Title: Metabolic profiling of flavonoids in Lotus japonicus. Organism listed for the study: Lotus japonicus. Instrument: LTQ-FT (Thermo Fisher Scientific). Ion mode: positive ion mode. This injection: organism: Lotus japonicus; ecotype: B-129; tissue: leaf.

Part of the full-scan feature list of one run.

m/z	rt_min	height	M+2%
594.186	37.61	4.4e4	-
577.159	37.61	3.6e4	-
1041.230	37.61	3.1e4	46
706.124	37.61	2.3e4	-
448.220	37.62	3.4e4	-
292.159	37.62	2.4e4	-
719.122	37.64	2.5e4	-
929.275	37.64	2.0e4	-
420.636	37.65	5.9e4	-
766.223	37.65	4.8e4	-
376.034	37.65	3.7e4	95
261.132	37.65	3.6e4	-
1189.373	37.65	3.6e4	-
300.203	37.65	2.5e4	-
841.339	37.65	2.2e4	-
469.356	37.67	1.0e5	-
252.218	37.68	9.1e4	-
280.431	37.68	5.1e4	-
421.646	37.68	2.7e4	-
280.427	37.68	2.5e4	-
611.156	37.68	2.1e4	-
858.311	37.70	8.8e4	11
460.631	37.70	8.7e4	-
603.170	37.70	8.3e4	-
250.211	37.70	6.9e4	-
433.115	37.70	4.9e4	-
1023.311	37.70	2.6e4	-
421.138	37.70	2.4e4	-
879.241	37.70	2.2e4	-
860.258	37.72	6.7e4	-
431.634	37.72	2.8e4	-
376.034	37.73	3.6e4	-
872.241	37.73	3.0e4	-
461.133	37.75	3.5e4	-
885.249	37.75	2.3e4	-
468.617	37.75	2.0e4	-
472.615	37.78	2.2e4	-
305.158	37.82	3.3e4	-
811.924	37.82	3.0e4	-
505.364	37.84	6.6e4	-
540.950	37.84	2.6e4	-
271.185	37.85	2.6e4	-
635.201	37.89	2.1e4	-
667.301	37.90	5.1e4	-
261.132	37.92	3.7e4	-
252.218	37.97	6.6e4	-
271.185	37.97	3.1e4	-
250.210	38.03	4.9e4	-
637.274	38.03	4.0e4	-
619.205	38.03	3.9e4	-
295.268	38.04	4.8e4	-
378.031	38.06	2.7e4	-
272.193	38.09	7.8e4	-
919.256	38.09	5.6e4	-
406.151	38.10	2.9e4	-
624.195	38.12	3.8e4	-
607.169	38.15	3.6e4	-
629.151	38.17	3.1e4	-
589.158	38.17	3.0e4	-
706.640	38.17	2.1e4	-
811.423	38.20	7.8e4	-
252.218	38.20	7.1e4	-
853.281	38.22	2.5e4	-
425.094	38.23	2.0e4	-
650.269	38.25	2.1e4	-
575.263	38.28	2.0e4	-
267.237	38.29	3.7e4	-
575.234	38.29	2.7e4	-
250.210	38.31	5.3e4	-
553.252	38.31	3.5e4	-
391.234	38.31	3.1e4	-
373.224	38.31	3.1e4	-
725.233	38.32	2.2e4	-
252.218	38.34	7.1e4	-
528.268	38.35	1.2e5	-
267.237	38.35	3.9e4	-
665.285	38.35	2.3e4	-
250.210	38.38	4.5e4	-
540.615	38.40	3.2e4	-
709.256	38.43	4.2e4	-
1023.342	38.43	2.3e4	-
519.210	38.45	5.5e4	-
250.210	38.50	4.9e4	-
575.263	38.51	4.1e4	-
967.798	38.54	3.0e4	-
968.085	38.59	3.2e4	-
305.158	38.59	2.9e4	-
281.067	38.60	4.9e4	-
906.271	38.60	3.8e4	-
968.228	38.60	2.4e4	-
657.241	38.63	4.0e4	-
376.034	38.63	3.1e4	-
384.007	38.65	8.7e4	-
652.285	38.65	4.7e4	-
847.199	38.65	4.6e4	-
951.455	38.65	2.7e4	-
627.037	38.66	3.2e4	-
388.003	38.66	3.0e4	-
440.070	38.68	7.5e4	-
875.267	38.68	3.1e4	-
860.162	38.69	6.5e4	-
903.102	38.69	4.6e4	58
605.092	38.69	4.5e4	-
261.132	38.69	3.7e4	-
344.229	38.69	2.6e4	-
623.041	38.71	9.5e4	59
578.154	38.71	7.5e4	-
386.004	38.71	4.5e4	-
300.040	38.71	3.8e4	-
894.100	38.71	3.2e4	-
561.127	38.71	2.9e4	-
858.215	38.71	2.7e4	-
895.108	38.73	5.3e4	13
939.320	38.73	5.0e4	-
303.049	38.73	3.5e4	-
886.156	38.73	2.4e4	-
1183.165	38.73	2.0e4	62
863.171	38.74	7.2e4	-
729.280	38.74	3.2e4	-
1143.233	38.74	2.9e4	-
846.825	38.74	2.7e4	-
689.284	38.74	2.4e4	-
252.218	38.76	7.3e4	-
250.210	38.76	6.1e4	-
615.047	38.76	5.3e4	-
581.104	38.76	3.4e4	-
378.031	38.76	2.7e4	-
1159.199	38.76	2.6e4	-
282.070	38.76	2.0e4	-
885.153	38.77	4.7e4	-
846.949	38.77	3.0e4	-
904.295	38.77	2.3e4	-
869.257	38.77	2.1e4	-
1175.170	38.77	2.1e4	-
883.202	38.79	3.0e4	-
879.136	38.79	2.8e4	-
1007.348	38.79	2.1e4	-
294.598	38.80	4.2e4	-
909.250	38.80	4.1e4	-
559.184	38.80	3.4e4	-
294.600	38.80	3.1e4	-
284.208	38.80	3.0e4	-
743.171	38.80	2.8e4	-
300.203	38.80	2.2e4	-
847.075	38.82	3.6e4	-
847.326	38.83	3.2e4	-
882.207	38.83	2.4e4	-
699.173	38.85	3.4e4	-
816.298	38.85	2.7e4	-
272.193	38.86	7.9e4	-
519.199	38.86	6.9e4	-
259.605	38.86	4.5e4	-
821.254	38.86	4.1e4	-
559.142	38.86	3.7e4	-
259.603	38.86	2.1e4	-
1037.416	38.88	5.0e4	-
968.085	38.88	3.7e4	-
343.177	38.88	2.0e4	-
501.199	38.89	5.4e4	-
861.186	38.89	4.0e4	45
1059.398	38.89	2.7e4	-
259.606	38.91	4.4e4	-
1054.443	38.91	2.7e4	-
419.112	38.91	2.4e4	-
599.258	38.93	5.5e4	-
811.424	38.93	5.2e4	-
967.942	38.93	3.9e4	-
581.124	38.93	2.5e4	-
469.356	38.94	4.4e4	-
1125.695	38.96	2.8e4	-
291.099	38.96	2.2e4	-
259.607	38.97	2.9e4	-
875.264	38.99	3.6e4	-
670.296	39.00	5.6e4	-
261.132	39.00	3.7e4	-
675.251	39.00	3.1e4	-
635.241	39.00	2.2e4	-
609.222	39.00	2.2e4	-
536.267	39.03	9.6e4	-
459.225	39.05	2.9e4	-
303.049	39.05	2.9e4	-
395.206	39.06	3.8e4	-
298.093	39.06	3.8e4	-
757.197	39.06	2.6e4	-
425.095	39.06	2.3e4	-
250.210	39.08	6.2e4	-
261.132	39.08	3.9e4	-
303.049	39.10	4.1e4	-
886.157	39.10	2.1e4	-
298.094	39.11	4.9e4	-
896.112	39.11	2.8e4	-
615.047	39.13	7.0e4	-
903.103	39.13	5.7e4	-
1000.195	39.13	2.7e4	-
289.078	39.13	2.6e4	-
289.079	39.13	2.0e4	-
907.099	39.13	2.0e4	-
427.105	39.14	5.7e4	18
627.037	39.14	5.4e4	-
561.127	39.14	4.7e4	-
841.189	39.14	2.9e4	-
519.199	39.14	2.6e4	-
885.153	39.16	4.8e4	-
894.100	39.16	2.5e4	-
281.067	39.16	2.2e4	-
707.166	39.16	2.1e4	-
860.163	39.17	9.6e4	-
879.136	39.17	6.8e4	16
895.109	39.17	6.7e4	-
1159.200	39.17	3.2e4	22
440.572	39.17	2.1e4	-
889.346	39.19	6.3e4	-
905.099	39.19	2.5e4	-
947.364	39.20	9.2e4	-
929.374	39.20	2.4e4	-
623.103	39.20	2.1e4	53
599.075	39.22	6.6e4	-
295.269	39.22	4.2e4	-
581.104	39.22	2.9e4	-
689.284	39.22	2.3e4	-
989.505	39.22	2.0e4	-
440.071	39.23	5.1e4	-
711.182	39.25	1.0e5	-
417.040	39.25	3.4e4	-
305.158	39.25	3.3e4	-
425.034	39.25	3.1e4	-
261.132	39.26	4.4e4	-
865.282	39.26	2.4e4	-
300.040	39.26	2.1e4	-
807.024	39.28	3.6e4	-
958.483	39.28	2.5e4	-
958.595	39.28	2.4e4	-
958.707	39.28	2.1e4	-
1043.284	39.28	2.0e4	-
806.924	39.30	3.5e4	-
475.220	39.30	3.4e4	-
841.357	39.30	3.4e4	-
816.328	39.30	2.0e4	-
1008.028	39.31	4.4e4	-
927.365	39.31	4.3e4	-
950.452	39.31	4.3e4	-
252.218	39.33	6.7e4	-
896.247	39.33	5.6e4	-
896.136	39.33	5.1e4	-
1008.404	39.33	4.2e4	-
1008.279	39.33	3.9e4	-
896.470	39.33	3.7e4	-
1043.034	39.33	3.6e4	-
927.253	39.33	3.4e4	-
1043.160	39.33	3.3e4	-
497.202	39.33	2.6e4	-
806.723	39.34	4.2e4	-
779.218	39.34	3.4e4	-
806.622	39.34	2.7e4	-
1151.889	39.34	2.3e4	-
1043.411	39.34	2.2e4	-
250.210	39.36	6.8e4	-
729.280	39.36	6.4e4	-
1008.153	39.36	5.8e4	-
806.823	39.36	3.7e4	-
896.581	39.36	3.6e4	-
300.203	39.36	2.6e4	-
1008.528	39.37	3.4e4	-
896.024	39.37	3.4e4	-
1007.903	39.37	2.6e4	-
949.237	39.37	2.1e4	-
1152.319	39.37	2.1e4	-
1152.030	39.39	2.7e4	-
1012.654	39.39	2.7e4	-
949.487	39.39	2.4e4	-
252.218	39.40	7.8e4	-
1152.176	39.42	2.3e4	-
949.362	39.42	2.2e4	-
949.426	39.42	2.0e4	-
1111.881	39.43	8.3e4	-
1112.598	39.43	3.3e4	-
1012.520	39.43	2.1e4	-
778.516	39.45	1.2e5	-
864.795	39.45	8.1e4	17
865.687	39.45	4.0e4	-
261.132	39.45	3.8e4	-
376.034	39.45	3.7e4	-
877.399	39.45	2.9e4	-
865.464	39.46	1.0e5	-
1112.167	39.46	8.7e4	-
973.647	39.46	7.5e4	-
973.898	39.46	2.8e4	-
973.521	39.48	1.0e5	-
1112.024	39.48	9.7e4	-
972.769	39.48	7.5e4	-
250.210	39.48	6.2e4	-
779.118	39.48	5.8e4	-
864.684	39.48	2.8e4	-
779.017	39.50	8.4e4	-
1112.454	39.50	5.4e4	-
779.319	39.50	2.0e4	-
252.218	39.51	8.5e4	-
778.416	39.51	7.8e4	-
751.269	39.51	4.8e4	-
1004.170	39.51	2.5e4	-
892.818	39.51	2.1e4	-
974.897	39.51	2.1e4	-
729.287	39.53	8.8e4	-
865.575	39.53	8.0e4	-
1111.737	39.53	6.4e4	-
711.276	39.53	5.9e4	-
746.313	39.53	4.4e4	-
1111.595	39.53	4.0e4	-
267.237	39.54	4.5e4	-
305.158	39.54	3.2e4	-
378.031	39.54	3.2e4	-
1112.310	39.56	7.2e4	-
599.258	39.56	5.2e4	-
667.302	39.57	1.1e5	-
855.299	39.57	1.1e5	-
877.280	39.57	2.2e4	-
708.106	39.59	2.0e4	-
261.132	39.65	4.4e4	-
589.195	39.65	3.4e4	-
609.270	39.65	2.2e4	-
848.304	39.67	8.5e4	13
853.259	39.67	5.8e4	12
813.266	39.67	5.8e4	-
866.576	39.67	2.2e4	-
376.034	39.68	3.4e4	85
635.201	39.70	3.4e4	-
783.255	39.70	2.5e4	-
619.206	39.70	2.1e4	-
272.192	39.71	9.9e4	-
453.178	39.71	3.2e4	-
382.031	39.71	2.2e4	-
937.691	39.71	2.0e4	-
505.364	39.74	5.9e4	-
271.185	39.77	2.8e4	-
272.192	39.90	8.6e4	-
261.132	39.91	4.0e4	-
333.121	39.91	3.3e4	-
689.204	39.93	3.9e4	-
393.117	39.94	5.0e4	-
1009.526	39.94	2.5e4	-
388.162	39.96	7.7e4	-
465.235	39.96	6.1e4	-
447.225	39.96	3.9e4	-
313.645	39.96	3.5e4	-
376.034	39.96	3.5e4	-
313.647	39.96	3.1e4	-
285.171	39.96	2.7e4	-
999.275	39.97	3.0e4	51
488.157	39.97	2.5e4	-
643.193	39.97	2.0e4	-
311.077	39.99	3.9e4	-
267.237	40.02	3.9e4	-
635.201	40.02	3.5e4	-
848.303	40.04	8.7e4	12
607.206	40.04	7.3e4	-
853.258	40.04	5.6e4	-
813.265	40.04	4.5e4	-
783.255	40.04	2.3e4	-
272.192	40.05	8.0e4	-
330.051	40.05	2.2e4	-
965.456	40.07	3.0e4	-
756.275	40.07	2.5e4	-
261.133	40.08	2.3e4	-
643.131	40.13	3.7e4	-
965.958	40.13	3.1e4	-
1019.301	40.13	2.7e4	-
272.192	40.14	8.8e4	-
250.210	40.14	5.8e4	-
378.031	40.14	2.9e4	-
418.014	40.14	2.2e4	-
659.096	40.14	2.0e4	-
414.018	40.16	5.8e4	57
563.179	40.16	3.9e4	-
919.356	40.16	3.9e4	-
638.175	40.16	3.4e4	-
683.063	40.16	2.2e4	71
344.229	40.17	2.1e4	-
577.208	40.17	2.0e4	-
272.192	40.22	8.5e4	-
453.175	40.22	2.9e4	-
448.220	40.22	2.2e4	-
271.185	40.25	3.1e4	-
314.005	40.25	2.5e4	-
628.227	40.25	2.4e4	-
611.200	40.27	3.1e4	-
376.034	40.28	2.9e4	-
316.004	40.30	4.4e4	-
1124.572	40.30	3.0e4	-
1124.371	40.30	2.4e4	-
1124.971	40.31	2.9e4	-
271.185	40.33	3.0e4	-
313.012	40.34	6.7e4	-
1124.772	40.34	3.6e4	-
729.279	40.34	2.5e4	-
371.133	40.34	2.4e4	-
366.177	40.34	2.1e4	-
252.218	40.36	7.4e4	-
378.031	40.38	2.4e4	28
449.110	40.38	2.2e4	-
1116.937	40.38	2.1e4	-
